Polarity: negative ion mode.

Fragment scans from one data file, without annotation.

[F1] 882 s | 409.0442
Major [20-100%] | 409.045

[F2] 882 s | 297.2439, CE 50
Major [20-100%] | 253.254 254.257 297.242

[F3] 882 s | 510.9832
Major [20-100%] | 510.983

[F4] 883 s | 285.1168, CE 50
Major [20-100%] | 285.117
Minor [0-20%] | 269.084

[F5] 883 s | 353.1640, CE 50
Major [20-100%] | 84.938 100.933 116.928 311.168 353.164
Minor [0-20%] | 99.925 114.933 283.173 293.160 309.173 337.149

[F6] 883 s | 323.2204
Major [20-100%] | 255.233 256.239

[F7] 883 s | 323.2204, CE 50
Major [20-100%] | 255.235
Minor [0-20%] | 44.999 256.236 323.222

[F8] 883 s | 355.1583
Major [20-100%] | 255.233 355.159
Minor [0-20%] | 256.237 323.221 324.223 325.184 353.164

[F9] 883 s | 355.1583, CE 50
Major [20-100%] | 116.929 355.159
Minor [0-20%] | 84.938 99.925 100.933 117.928 293.157 311.168 312.170 337.146

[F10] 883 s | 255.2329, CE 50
Major [20-100%] | 255.233

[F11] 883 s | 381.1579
Major [20-100%] | 379.160
Minor [0-20%] | 255.233 355.159 381.161

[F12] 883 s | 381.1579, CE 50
Major [20-100%] | 299.202 300.205 301.207 381.157
Minor [0-20%] | 228.110

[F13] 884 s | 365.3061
Major [20-100%] | 365.306

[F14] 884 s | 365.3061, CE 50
Major [20-100%] | 365.306
Minor [0-20%] | 323.291

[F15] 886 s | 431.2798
Major [20-100%] | 431.279

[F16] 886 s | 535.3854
Major [20-100%] | 379.160 380.162
Minor [0-20%] | 255.233 355.159 381.161

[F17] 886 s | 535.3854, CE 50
Major [20-100%] | 44.998 489.377 490.379 491.383
Minor [0-20%] | 225.219 451.278 492.310 535.382

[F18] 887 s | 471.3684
Major [20-100%] | 471.368

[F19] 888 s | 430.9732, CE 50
Major [20-100%] | 430.973

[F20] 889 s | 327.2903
Major [20-100%] | 327.290

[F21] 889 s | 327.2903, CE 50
Major [20-100%] | 327.291
Minor [0-20%] | 59.013

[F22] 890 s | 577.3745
Major [20-100%] | 577.374

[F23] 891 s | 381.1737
Major [20-100%] | 281.248 381.174
Minor [0-20%] | 282.252 283.255 349.235 379.180

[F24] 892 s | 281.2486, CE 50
Major [20-100%] | 281.249
Minor [0-20%] | 281.226

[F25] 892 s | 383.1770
Major [20-100%] | 281.248 381.174
Minor [0-20%] | 282.252 349.235 379.179 383.177

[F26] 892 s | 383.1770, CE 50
Major [20-100%] | 116.929 117.928 338.187 383.178
Minor [0-20%] | 84.938 85.938 86.937 99.926 100.928 100.938 101.932 102.932 118.927 128.956 283.058 320.176 339.182 364.165 366.174

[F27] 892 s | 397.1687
Major [20-100%] | 281.249 381.174 382.176
Minor [0-20%] | 282.252 349.237 379.180 383.177

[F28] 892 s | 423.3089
Major [20-100%] | 355.322 356.325
Minor [0-20%] | 357.328

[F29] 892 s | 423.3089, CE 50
Major [20-100%] | 355.322 423.309
Minor [0-20%] | 356.325

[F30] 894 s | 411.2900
Major [20-100%] | 411.290

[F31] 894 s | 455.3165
Major [20-100%] | 455.316

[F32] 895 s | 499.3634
Major [20-100%] | 499.363

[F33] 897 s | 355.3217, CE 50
Major [20-100%] | 355.323
Minor [0-20%] | 355.346

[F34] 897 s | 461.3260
Major [20-100%] | 461.328

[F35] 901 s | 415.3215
Major [20-100%] | 415.322

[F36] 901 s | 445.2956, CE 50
Major [20-100%] | 445.296
Minor [0-20%] | 145.030 403.285

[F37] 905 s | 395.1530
Major [20-100%] | 395.153

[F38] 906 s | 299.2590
Major [20-100%] | 299.259

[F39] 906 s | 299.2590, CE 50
Major [20-100%] | 253.254 299.260
Minor [0-20%] | 254.257

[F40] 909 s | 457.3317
Major [20-100%] | 457.331

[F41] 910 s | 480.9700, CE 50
Major [20-100%] | 480.972

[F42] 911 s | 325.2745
Major [20-100%] | 325.274

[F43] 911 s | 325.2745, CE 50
Major [20-100%] | 325.275
Minor [0-20%] | 281.286 282.289

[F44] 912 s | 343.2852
Major [20-100%] | 343.285

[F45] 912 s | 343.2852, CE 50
Major [20-100%] | 343.286
Minor [0-20%] | 56.997

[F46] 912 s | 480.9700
Major [20-100%] | 248.960 299.259 316.948 325.274 343.286 344.288 355.322 381.337 384.936 452.923 457.332 457.371 480.970
Minor [0-20%] | 112.986 287.971 307.263 313.275 325.184 326.278 355.958 389.305 409.334 415.322 423.945 458.335 458.373 471.311 473.326

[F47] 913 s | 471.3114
Major [20-100%] | 471.311

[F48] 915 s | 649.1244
Major [20-100%] | 649.125

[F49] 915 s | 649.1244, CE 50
Major [20-100%] | 649.126
Minor [0-20%] | 176.072 191.974 256.006 257.014 353.021 354.030 380.031

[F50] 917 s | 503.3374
Major [20-100%] | 503.339

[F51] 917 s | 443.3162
Major [20-100%] | 443.317
